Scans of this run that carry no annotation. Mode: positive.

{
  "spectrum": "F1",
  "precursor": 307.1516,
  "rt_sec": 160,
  "peaks": [[307.1528, 1000], [305.1400, 88], [197.0575, 52], [289.1449, 46], [305.1080, 46], [155.0943, 45], [267.1257, 43], [125.0972, 39], [181.0502, 39], [121.0568, 38]]
}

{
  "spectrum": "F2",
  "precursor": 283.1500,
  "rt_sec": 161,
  "peaks": [[283.1535, 1000], [123.0392, 275], [281.1453, 260], [265.1451, 250], [121.0312, 181], [267.1570, 156], [229.1221, 139], [225.1097, 136], [139.0419, 126], [167.0617, 121]]
}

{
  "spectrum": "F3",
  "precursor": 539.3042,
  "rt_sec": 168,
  "peaks": [[539.3030, 1000], [267.1555, 299], [181.0483, 182], [293.1377, 59], [268.1581, 57], [219.1038, 53], [295.1505, 53], [137.0595, 42], [537.2598, 31], [197.0835, 30]]
}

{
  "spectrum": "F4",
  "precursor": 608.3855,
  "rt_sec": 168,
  "peaks": [[608.3878, 1000], [591.3566, 543], [267.1573, 326], [592.3668, 183], [133.0807, 152], [325.1991, 147], [307.1519, 145], [89.0585, 132], [367.2077, 119], [563.1717, 112]]
}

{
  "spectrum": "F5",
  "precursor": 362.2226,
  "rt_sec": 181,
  "peaks": [[133.0853, 1000], [177.1121, 511], [89.0589, 317], [80.0559, 302], [102.0673, 287], [199.1273, 236], [179.0746, 202], [193.0836, 193], [324.1715, 190], [345.1732, 175]]
}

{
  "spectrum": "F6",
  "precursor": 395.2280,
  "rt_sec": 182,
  "peaks": [[89.0594, 1000], [133.0850, 877], [166.0907, 863], [144.0771, 650], [188.1045, 541], [262.1536, 342], [393.2136, 311], [177.1116, 223], [210.1154, 213], [221.1373, 211]]
}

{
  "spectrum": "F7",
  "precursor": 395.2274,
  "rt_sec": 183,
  "peaks": [[262.1568, 1000], [89.0604, 990], [188.1029, 861], [144.0772, 677], [166.0903, 601], [133.0881, 399], [177.1108, 378], [393.1966, 278], [393.2234, 271], [210.1140, 257]]
}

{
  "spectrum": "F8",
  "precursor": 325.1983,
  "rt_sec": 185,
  "peaks": [[325.1984, 1000], [323.1818, 122], [181.0489, 79], [137.0607, 56], [163.0753, 40], [323.1494, 40], [301.0695, 25], [289.1809, 24], [135.0820, 24], [307.1885, 22]]
}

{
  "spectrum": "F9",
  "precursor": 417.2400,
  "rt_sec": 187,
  "peaks": [[89.0607, 1000], [133.0858, 847], [177.1133, 808], [188.1034, 520], [210.1170, 425], [166.0906, 410], [144.0783, 337], [167.0735, 284], [256.1628, 281], [221.1406, 214]]
}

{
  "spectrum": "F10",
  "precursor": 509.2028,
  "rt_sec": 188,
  "peaks": [[181.0496, 1000], [343.1045, 146], [182.0532, 137], [199.0611, 91], [325.0942, 48], [344.1089, 38], [507.2581, 24], [140.0464, 23]]
}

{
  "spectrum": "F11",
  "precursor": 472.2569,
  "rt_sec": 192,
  "peaks": [[472.2581, 1000], [469.2462, 109], [461.2678, 59], [469.7520, 58], [210.1175, 48], [254.1468, 45], [133.0852, 41], [470.2546, 40], [188.1024, 33], [295.1285, 31]]
}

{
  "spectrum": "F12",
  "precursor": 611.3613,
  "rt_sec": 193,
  "peaks": [[611.3604, 1000], [609.2412, 104], [184.0729, 93], [609.3490, 87], [367.2076, 59], [365.1921, 47], [609.3053, 46], [351.1756, 41], [323.1832, 41], [367.1831, 41]]
}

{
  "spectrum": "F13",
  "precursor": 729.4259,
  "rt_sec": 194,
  "peaks": [[729.4249, 1000], [167.0717, 49], [417.1516, 47], [727.4028, 45], [365.1887, 33], [351.1682, 28], [727.2752, 28], [335.1830, 26], [281.1252, 25], [367.2066, 25]]
}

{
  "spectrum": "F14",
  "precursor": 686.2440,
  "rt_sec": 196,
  "peaks": [[686.2435, 1000], [268.0799, 378], [167.0702, 319], [173.0619, 257], [205.0861, 192], [124.0383, 150], [217.0823, 140], [383.1435, 140], [351.2086, 138], [684.3705, 120]]
}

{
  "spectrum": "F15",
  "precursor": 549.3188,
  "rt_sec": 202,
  "peaks": [[89.0596, 1000], [133.0849, 612], [177.1122, 477], [188.1033, 443], [210.1170, 392], [166.0923, 339], [221.1405, 265], [232.1320, 244], [134.0914, 189], [144.0747, 186]]
}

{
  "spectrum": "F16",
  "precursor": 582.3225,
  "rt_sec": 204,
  "peaks": [[582.3206, 1000], [184.0733, 141], [579.3182, 124], [579.8137, 65], [580.3136, 64], [268.0797, 56], [571.3322, 41], [571.8293, 40], [309.1688, 38], [133.0869, 36]]
}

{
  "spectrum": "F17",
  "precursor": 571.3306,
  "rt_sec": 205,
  "peaks": [[184.0729, 1000], [210.1154, 250], [188.1017, 220], [133.0849, 197], [89.0602, 183], [569.3156, 179], [166.0879, 156], [221.1400, 139], [177.1142, 123], [568.2972, 102]]
}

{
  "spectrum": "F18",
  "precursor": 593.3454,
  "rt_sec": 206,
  "peaks": [[307.1719, 1000], [349.1801, 625], [89.0605, 529], [283.1693, 480], [187.1122, 344], [131.0496, 324], [107.0480, 241], [144.0756, 241], [593.3428, 241], [133.0847, 207]]
}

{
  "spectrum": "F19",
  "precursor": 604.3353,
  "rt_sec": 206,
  "peaks": [[604.3355, 1000], [601.8581, 204], [602.3569, 97], [593.3451, 89], [89.0574, 79], [601.3295, 73], [188.1014, 42], [177.1127, 39], [408.8808, 36], [133.0854, 34]]
}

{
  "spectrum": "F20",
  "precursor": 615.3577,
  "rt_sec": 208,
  "peaks": [[89.0613, 1000], [133.0843, 931], [188.1047, 908], [612.3243, 736], [166.0903, 672], [184.0720, 644], [613.3541, 621], [177.1128, 615], [221.1367, 604], [254.1435, 592]]
}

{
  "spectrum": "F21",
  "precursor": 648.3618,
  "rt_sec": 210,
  "peaks": [[648.3619, 1000], [645.8796, 230], [646.3846, 178], [133.0851, 165], [89.0590, 98], [337.1992, 86], [637.3669, 86], [177.1117, 82], [645.3611, 78], [646.2986, 59]]
}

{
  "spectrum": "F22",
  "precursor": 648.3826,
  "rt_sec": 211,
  "peaks": [[133.0854, 1000], [89.0596, 564], [337.1966, 433], [177.1134, 421], [243.1562, 357], [365.2011, 310], [351.2190, 258], [190.1185, 246], [184.0726, 238], [212.1311, 226]]
}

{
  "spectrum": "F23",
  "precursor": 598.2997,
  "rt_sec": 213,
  "peaks": [[184.0728, 1000], [598.2983, 764], [595.3491, 214], [185.0794, 103], [596.3347, 75], [596.3651, 75], [125.0008, 56], [167.0672, 33], [254.1394, 26], [175.1135, 23]]
}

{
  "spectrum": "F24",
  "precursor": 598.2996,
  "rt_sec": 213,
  "peaks": [[598.2981, 1000], [184.0738, 742], [595.3582, 166], [596.3372, 94], [124.9987, 49], [185.0764, 44], [321.1682, 31], [133.0826, 22], [167.0659, 18], [89.0570, 17]]
}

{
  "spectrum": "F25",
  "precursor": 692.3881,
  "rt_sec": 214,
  "peaks": [[692.3907, 1000], [351.2146, 365], [689.9089, 290], [690.4124, 186], [335.1829, 164], [379.2318, 110], [349.1938, 100], [349.1584, 97], [365.1941, 96], [184.0729, 90]]
}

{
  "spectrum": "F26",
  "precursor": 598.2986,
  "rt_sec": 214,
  "peaks": [[184.0724, 1000], [598.3019, 747], [595.3440, 305], [185.0760, 119], [596.3635, 82], [184.0427, 74], [89.0602, 69], [133.0880, 66], [124.9987, 61], [86.0927, 50]]
}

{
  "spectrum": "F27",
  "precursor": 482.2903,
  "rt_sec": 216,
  "peaks": [[89.0582, 1000], [133.0849, 541], [221.1359, 462], [480.2598, 457], [177.1094, 431], [166.0906, 375], [210.1172, 359], [144.0776, 308], [243.1482, 277], [102.0677, 269]]
}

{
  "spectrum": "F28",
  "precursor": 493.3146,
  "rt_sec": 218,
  "peaks": [[89.0598, 1000], [491.2616, 868], [133.0854, 815], [177.1112, 716], [102.0668, 448], [155.1004, 403], [221.1390, 349], [80.0544, 326], [124.0779, 268], [165.0928, 185]]
}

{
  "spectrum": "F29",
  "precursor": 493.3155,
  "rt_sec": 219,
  "peaks": [[133.0880, 1000], [491.2635, 990], [89.0596, 904], [155.0994, 552], [80.0549, 513], [177.1145, 503], [124.0788, 322], [199.1185, 309], [102.0652, 279], [164.1101, 201]]
}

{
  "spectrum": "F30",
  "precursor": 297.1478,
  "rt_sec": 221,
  "peaks": [[297.1515, 1000], [209.1134, 361], [237.0885, 285], [279.1390, 246], [295.1883, 230], [191.1085, 224], [99.0792, 160], [219.0810, 140], [211.0744, 124], [199.0803, 122]]
}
